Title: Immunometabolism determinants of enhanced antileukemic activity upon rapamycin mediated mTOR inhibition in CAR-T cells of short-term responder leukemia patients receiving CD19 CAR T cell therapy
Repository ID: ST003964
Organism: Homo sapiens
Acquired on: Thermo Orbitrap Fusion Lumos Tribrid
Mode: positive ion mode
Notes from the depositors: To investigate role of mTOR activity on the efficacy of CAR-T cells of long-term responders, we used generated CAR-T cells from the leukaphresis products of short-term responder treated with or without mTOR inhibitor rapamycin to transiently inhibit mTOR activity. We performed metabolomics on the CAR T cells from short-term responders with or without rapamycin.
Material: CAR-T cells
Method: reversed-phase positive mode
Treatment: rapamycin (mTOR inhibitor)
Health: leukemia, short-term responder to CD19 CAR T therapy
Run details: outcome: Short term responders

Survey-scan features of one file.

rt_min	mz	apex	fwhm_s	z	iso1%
15.62	479.409	6.3e5	5	-	-
15.62	136.022	5.8e5	9	-	-
15.62	517.387	5.7e5	3	-	-
15.62	137.132	5.0e5	9	-	-
15.63	460.291	1.3e6	51	-	-
15.63	302.160	8.7e5	8	-	-
15.63	485.273	7.9e5	20	-	-
15.63	421.262	7.8e5	25	-	-
15.63	495.257	7.1e5	5	-	-
15.63	354.285	6.1e5	15	-	-
15.63	283.115	5.2e5	5	-	-
15.64	265.143	9.6e5	40	-	-
15.64	320.171	9.4e5	79	-	-
15.64	219.138	8.2e5	48	-	-
15.64	147.117	7.9e5	12	-	-
15.64	383.243	7.8e5	10	-	-
15.64	127.075	7.6e5	100	-	-
15.64	515.246	7.6e5	4	-	-
15.64	411.238	7.3e5	23	-	-
15.64	194.154	7.0e5	20	-	-
15.64	483.296	6.8e5	5	-	-
15.64	437.255	6.1e5	5	-	-
15.64	415.232	5.9e5	5	-	-
15.65	147.984	1.3e6	6	-	-
15.65	105.954	1.1e6	27	-	-
15.65	353.234	1.0e6	75	-	-
15.65	452.249	9.8e5	41	-	-
15.65	364.197	9.7e5	21	-	-
15.65	297.132	9.5e5	13	-	-
15.65	395.168	8.9e5	6	-	-
15.65	534.328	8.2e5	68	-	-
15.65	339.141	7.7e5	15	-	-
15.65	194.118	7.5e5	16	-	-
15.65	535.398	7.1e5	7	-	-
15.65	465.247	6.7e5	4	-	-
15.65	330.161	4.6e5	10	-	-
15.66	424.255	1.1e6	45	-	-
15.66	359.244	1.0e6	3	-	-
15.66	371.168	9.0e5	4	-	-
15.66	504.317	8.4e5	33	-	-
15.66	101.060	8.3e5	119	-	-
15.66	437.215	7.6e5	17	-	-
15.66	477.230	7.5e5	8	-	-
15.66	157.086	7.4e5	99	-	-
15.66	413.178	7.3e5	10	-	-
15.66	339.217	6.9e5	7	-	-
15.66	409.184	6.8e5	8	-	-
15.66	511.251	6.8e5	8	-	-
15.66	327.217	6.7e5	28	-	-
15.66	437.362	6.4e5	5	-	-
15.66	527.247	6.4e5	6	-	-
15.66	313.201	6.4e5	16	-	-
15.66	538.322	5.7e5	9	-	-
15.66	445.241	5.6e5	6	-	-
15.66	465.286	5.5e5	4	-	-
15.66	287.148	5.4e5	8	-	-
15.66	265.180	4.6e5	3	-	-
15.67	432.259	1.7e6	58	-	-
15.67	434.275	1.5e6	67	-	-
15.67	454.265	1.5e6	90	1	37
15.67	410.239	1.4e6	44	-	-
15.67	408.223	1.3e6	42	-	-
15.67	448.254	1.3e6	92	-	-
15.67	269.175	1.2e6	72	-	-
15.67	345.152	1.2e6	11	-	-
15.67	307.191	1.1e6	30	-	-
15.67	151.112	1.1e6	117	-	-
15.67	466.265	1.1e6	90	-	-
15.67	366.212	9.8e5	15	-	-
15.67	453.210	9.3e5	19	-	-
15.67	474.270	8.4e5	31	-	-
15.67	444.296	8.1e5	55	-	-
15.67	497.236	8.0e5	15	-	-
15.67	221.154	7.9e5	30	-	-
15.67	461.361	7.8e5	12	-	-
15.67	161.096	7.8e5	28	-	-
15.67	529.262	7.5e5	9	-	-
15.67	508.312	7.4e5	20	-	-
15.67	181.086	7.4e5	26	-	-
15.67	399.237	7.0e5	6	-	-
15.67	243.123	6.9e5	9	-	-
15.67	575.304	6.8e5	10	-	-
15.67	359.168	6.7e5	7	-	-
15.67	439.194	6.7e5	5	-	-
15.67	443.263	6.6e5	11	-	-
15.67	515.283	6.3e5	12	-	-
15.67	457.205	6.2e5	2	-	-
15.67	499.288	6.0e5	6	-	-
15.67	423.199	6.0e5	14	-	-
15.67	426.233	5.8e5	7	-	-
15.67	153.055	5.4e5	7	-	-
15.67	518.297	5.4e5	3	-	-
15.67	463.377	5.3e5	7	-	-
15.67	489.230	5.1e5	5	-	-
15.67	387.237	5.0e5	4	-	-
15.67	471.257	4.9e5	4	-	-
15.68	235.133	1.8e6	8	-	-
15.68	155.107	1.7e6	142	-	-
15.68	457.350	1.4e6	6	-	-
15.68	388.233	1.3e6	70	-	-
15.68	500.431	1.1e6	42	-	-
15.68	492.280	1.1e6	20	-	-
15.68	490.301	9.7e5	30	-	-
15.68	480.280	9.0e5	31	-	-
15.68	480.426	8.1e5	4	-	-
15.68	541.299	8.0e5	13	-	-
15.68	557.293	7.8e5	23	-	-
15.68	480.317	7.6e5	16	-	-
15.68	525.305	6.6e5	10	-	-
15.68	470.260	6.3e5	5	-	-
15.68	374.290	6.3e5	19	-	-
15.68	313.274	5.9e5	4	-	-
15.69	404.228	1.2e6	56	-	-
15.69	215.128	7.7e5	83	-	-
15.69	481.241	7.3e5	9	-	-
15.69	555.278	4.9e5	5	-	-
15.70	391.342	1.1e6	11	-	-
15.70	376.197	7.8e5	92	-	-
15.71	456.405	1.3e6	14	-	-
15.71	436.400	1.1e6	5	-	-
15.71	223.133	1.1e6	93	-	-
15.71	630.191	7.7e5	2	-	-
15.71	413.324	7.6e5	5	-	-
15.71	379.173	6.8e5	8	-	-
15.71	372.274	6.4e5	8	-	-
15.71	335.222	5.7e5	4	-	-
15.72	364.342	1.6e6	8	-	-
15.72	102.128	1.6e6	58	-	-
15.72	484.436	1.0e6	15	-	-
15.72	552.338	7.9e5	12	-	-
15.72	451.378	6.3e5	8	-	-
15.72	556.458	6.3e5	32	-	-
15.73	222.149	1.0e6	89	-	-
15.73	235.169	6.9e5	5	-	-
15.73	369.298	6.3e5	3	-	-
15.74	450.270	1.4e6	85	-	-
15.74	382.244	1.3e6	58	-	-
15.74	391.357	7.8e5	22	-	-
15.75	281.051	1.7e6	4	-	-
15.75	448.291	1.5e6	60	-	-
15.75	521.137	1.4e6	4	-	-
15.75	330.228	1.4e6	55	-	-
15.75	503.107	1.3e6	5	-	-
15.75	281.175	1.2e6	108	-	-
15.75	308.026	1.2e6	5	-	-
15.75	373.081	1.1e6	3	-	-
15.75	224.063	1.1e6	4	-	-
15.75	239.164	1.0e6	120	-	-
15.75	365.235	1.0e6	24	-	-
15.75	322.078	1.0e6	3	-	-
15.75	432.296	1.0e6	74	-	-
15.75	332.243	8.7e5	68	-	-
15.75	185.117	8.0e5	12	-	-
15.75	465.394	7.2e5	6	-	-
15.75	225.061	7.2e5	3	-	-
15.75	365.343	7.0e5	4	-	-
15.75	541.299	6.3e5	4	-	-
15.75	416.301	6.2e5	5	-	-
15.75	225.043	5.4e5	3	-	-
15.75	342.227	5.1e5	8	-	-
15.76	394.244	1.4e6	67	-	-
15.76	429.089	1.3e6	6	-	-
15.76	276.181	7.9e5	48	-	-
15.76	476.322	5.3e5	5	-	-
15.76	465.246	4.2e5	5	-	-
15.77	418.280	1.2e6	64	-	-
15.77	244.155	8.9e5	71	-	-
15.77	225.149	6.5e5	11	-	-
15.77	510.452	4.8e5	6	-	-
15.78	462.306	1.1e6	62	-	-
15.78	1221.343	4.8e5	5	-	-
15.78	221.117	4.7e5	5	-	-
15.79	318.228	1.0e6	54	-	-
15.79	681.484	7.5e5	25	-	-
15.79	740.523	7.3e5	3	-	-
15.79	528.426	6.4e5	6	-	-
15.79	400.233	5.6e5	5	-	-
15.79	710.519	4.2e5	6	-	-
15.80	853.234	9.5e5	6	1	84
15.80	554.478	8.1e5	18	-	-
15.80	171.149	6.8e5	4	-	-
15.80	289.165	6.5e5	60	-	-
15.80	363.219	5.9e5	12	-	-
15.80	354.285	5.4e5	7	-	-
15.80	430.316	4.7e5	6	-	-
15.80	502.302	4.4e5	11	-	-
15.80	538.323	4.2e5	5	-	-
15.81	852.233	9.7e5	6	-	-
15.81	286.201	7.4e5	37	-	-
15.81	179.143	6.3e5	9	-	-
15.81	111.044	6.2e5	8	-	-
15.81	340.196	5.2e5	4	-	-
15.81	155.070	4.5e5	5	-	-
15.82	374.217	1.7e6	92	-	-
15.82	482.296	1.0e6	47	-	-
15.82	402.285	7.7e5	15	-	-
15.82	703.215	7.0e5	22	-	-
15.82	337.203	6.4e5	10	-	-
15.82	446.312	6.3e5	6	-	-
15.82	442.389	5.7e5	9	-	-
15.82	464.249	5.4e5	9	-	-
15.82	342.191	4.3e5	5	-	-
15.83	378.212	1.8e6	102	-	-
15.83	464.285	1.2e6	60	-	-
15.83	251.164	1.2e6	119	-	-
15.83	347.226	7.1e5	12	-	-
15.83	165.113	6.8e5	7	-	-
15.83	300.254	6.0e5	3	-	-
15.83	313.201	5.6e5	5	-	-
15.83	437.255	5.4e5	8	-	-
15.83	409.184	5.2e5	3	-	-
15.83	481.425	4.9e5	5	-	-
15.83	477.230	4.2e5	8	-	-
15.84	121.089	1.7e6	85	-	-
15.84	460.255	6.0e5	4	-	-
15.84	629.195	5.9e5	5	-	-
15.84	197.154	5.2e5	12	-	-
15.84	490.265	4.9e5	5	-	-
15.85	393.373	1.3e6	7	-	-
15.85	522.327	8.9e5	46	-	-
15.86	288.181	1.7e6	96	-	-
15.86	304.212	1.2e6	56	-	-
15.86	258.170	8.8e5	87	-	-
15.86	386.254	8.1e5	55	-	-
15.86	376.269	7.3e5	27	-	-
15.86	518.333	6.6e5	20	-	-
15.86	458.275	6.6e5	15	-	-
15.86	490.338	6.3e5	5	-	-
15.86	181.086	6.1e5	7	-	-
15.86	495.297	4.9e5	10	-	-
15.86	437.362	4.6e5	4	-	-
15.86	444.259	4.6e5	3	-	-
15.87	466.301	1.3e6	65	-	-
15.87	433.366	6.2e5	5	-	-
15.87	796.547	5.6e5	4	-	-
15.87	407.245	5.3e5	6	-	-
15.87	293.212	4.6e5	3	-	-
15.87	526.430	4.4e5	5	-	-
15.88	322.186	1.7e6	103	-	-
15.88	512.307	6.0e5	30	-	-
15.89	444.405	1.1e6	12	-	-
15.89	122.091	9.2e5	6	-	-
15.89	726.486	7.1e5	5	-	-
15.89	393.266	6.5e5	21	-	-
15.89	515.247	5.9e5	5	-	-
15.89	483.296	5.7e5	7	-	-
15.89	541.299	5.4e5	5	-	-
15.89	145.101	4.9e5	5	-	-
15.90	683.348	1.7e6	3	-	-
15.90	191.107	7.5e5	14	-	-
15.90	512.431	6.6e5	8	-	-
15.90	138.099	6.3e5	4	-	-
15.90	158.154	5.7e5	14	-	-
15.90	223.169	5.4e5	2	-	-
15.90	171.149	5.3e5	23	-	-
15.90	468.280	5.3e5	5	-	-
15.90	170.154	4.5e5	7	-	-
15.90	386.290	4.1e5	5	-	-
15.90	253.180	1.2e6	111	-	-
15.90	151.075	7.7e5	153	-	-
15.90	351.326	6.7e5	11	-	-
15.90	123.093	6.4e5	21	-	-
15.90	342.227	5.6e5	5	-	-
15.90	682.561	4.8e5	5	-	-
15.91	290.197	1.1e6	64	-	-
15.91	293.137	5.3e5	4	-	-
15.91	411.276	4.8e5	5	-	-
15.91	449.361	4.3e5	5	-	-
15.91	300.253	4.2e5	5	-	-
15.93	122.100	1.4e6	18	-	-
15.93	435.384	8.7e5	10	-	-
15.93	929.267	8.6e5	16	-	-
15.93	454.426	8.1e5	9	-	-
15.93	954.301	7.6e5	8	-	-
15.93	952.300	7.3e5	15	-	-
15.93	229.144	4.6e5	2	-	-
15.94	193.122	1.4e6	131	-	-
15.94	504.318	1.0e6	28	-	-
15.94	368.228	7.1e5	35	-	-
15.94	327.217	6.8e5	12	-	-
15.94	272.186	5.9e5	9	-	-
15.94	476.322	5.8e5	6	-	-
15.94	151.148	5.5e5	24	-	-
15.95	402.249	1.4e6	67	-	-
15.95	390.212	1.4e6	82	-	-
15.95	278.160	1.2e6	62	-	-
15.95	330.191	1.2e6	75	-	-
15.95	453.395	9.4e5	6	-	-
15.95	122.091	7.9e5	7	-	-
15.95	498.452	7.9e5	24	-	-
15.95	852.246	7.5e5	5	-	-
15.95	315.180	7.1e5	24	-	-
15.96	478.301	1.5e6	66	-	-
15.96	398.239	1.1e6	43	-	-
15.96	314.196	9.9e5	70	-	-
15.96	131.070	8.8e5	88	-	-
15.96	362.254	8.4e5	59	-	-
15.96	449.399	7.7e5	7	-	-
15.96	194.154	6.8e5	36	-	-
15.96	477.467	6.7e5	7	-	-
15.96	478.265	6.5e5	9	-	-
15.96	421.261	6.3e5	8	-	-
15.96	161.132	6.1e5	12	-	-
15.96	467.302	5.5e5	8	-	-
15.96	431.350	4.5e5	5	-	-
15.97	360.202	1.5e6	37	-	-
15.97	237.149	1.4e6	134	-	-
15.97	209.117	1.4e6	127	-	-
15.97	239.128	1.3e6	99	-	-
15.97	462.270	1.2e6	47	-	-
15.97	209.154	8.0e5	65	-	-
15.97	221.154	7.3e5	29	-	-
15.97	223.169	6.2e5	41	-	-
15.97	483.296	5.7e5	6	-	-
15.97	359.206	5.7e5	5	-	-
15.97	169.122	5.5e5	16	-	-
15.97	488.286	5.0e5	11	-	-
15.98	283.154	1.6e6	127	-	-
15.98	494.296	1.5e6	14	-	-
15.98	271.154	1.4e6	108	-	-
15.98	396.223	1.3e6	52	-	-
15.98	446.275	1.3e6	75	-	-
15.98	381.228	1.1e6	25	-	-
15.98	344.207	1.1e6	81	-	-
15.98	422.239	1.1e6	49	-	-
15.98	372.238	9.2e5	40	-	-
15.98	292.176	9.1e5	68	-	-
15.98	550.322	6.8e5	63	-	-
15.98	451.270	6.5e5	8	-	-
15.98	405.267	6.4e5	6	-	-
15.98	426.234	6.2e5	3	-	-
15.98	366.212	6.2e5	13	-	-
15.98	532.312	6.1e5	34	-	-
15.98	416.301	6.0e5	4	-	-
15.98	407.205	6.0e5	5	-	-
15.98	468.280	5.6e5	2	-	-
15.98	395.244	5.3e5	13	-	-
15.98	488.322	5.2e5	7	-	-
15.98	458.312	5.1e5	6	-	-
15.98	262.180	4.5e5	4	-	-
15.99	410.275	1.4e6	48	-	-
15.99	426.270	1.3e6	10	-	-
15.99	434.239	1.1e6	107	-	-
15.99	430.280	9.2e5	51	-	-
15.99	953.301	9.0e5	13	-	-
15.99	409.259	8.6e5	104	-	-
15.99	506.332	8.2e5	57	-	-
15.99	416.229	7.7e5	16	-	-
15.99	147.117	7.5e5	42	-	-
15.99	475.376	7.4e5	7	-	-
15.99	465.247	7.2e5	8	-	-
15.99	492.317	6.8e5	32	-	-
15.99	337.274	6.8e5	25	-	-
15.99	446.239	6.8e5	18	-	-
15.99	243.123	6.8e5	18	-	-
15.99	343.211	6.3e5	19	-	-
15.99	374.290	6.3e5	12	-	-
15.99	764.523	5.4e5	4	-	-
15.99	137.132	5.0e5	8	-	-
16.00	165.091	1.8e6	143	-	-
16.00	329.195	1.0e6	86	-	-
16.00	510.291	8.3e5	98	-	-
16.00	496.312	6.6e5	16	-	-
16.00	445.241	6.6e5	16	-	-
16.00	181.086	6.5e5	7	-	-
16.00	539.283	5.9e5	7	-	-
16.00	297.206	5.7e5	5	-	-
16.00	456.280	5.6e5	10	-	-
16.00	756.555	5.5e5	3	-	-
16.00	536.343	5.1e5	8	-	-
16.00	123.102	4.8e5	5	-	-
16.01	416.265	1.1e6	66	-	-
16.01	406.280	9.7e5	61	-	-
16.01	474.270	7.2e5	16	-	-
16.01	427.194	5.8e5	5	-	-
16.01	288.217	5.8e5	8	-	-
16.01	179.143	5.8e5	22	-	-
16.01	451.415	5.4e5	4	-	-
16.02	316.212	1.4e6	64	-	-
16.02	171.102	1.1e6	101	-	-
16.02	430.244	8.0e5	39	-	-
16.02	497.236	6.3e5	15	-	-
16.02	485.236	5.3e5	3	-	-
16.02	161.133	4.7e5	3	-	-
16.03	338.342	5.7e5	4	-	-
16.03	390.285	4.8e5	5	-	-
16.03	267.196	4.4e5	5	-	-
16.04	136.112	1.6e6	98	-	-
16.04	366.249	9.8e5	62	-	-
16.04	277.180	6.1e5	11	-	-
16.04	287.148	5.5e5	27	-	-
16.04	436.290	5.5e5	3	-	-
16.04	185.117	5.4e5	4	-	-
16.05	473.282	1.7e6	4	-	-
16.05	418.244	1.6e6	70	-	-
16.05	241.144	1.4e6	118	-	-
16.05	415.342	1.2e6	5	-	-
16.05	163.112	1.1e6	43	-	-
16.05	463.415	8.7e5	48	-	-
16.05	402.285	7.0e5	18	-	-
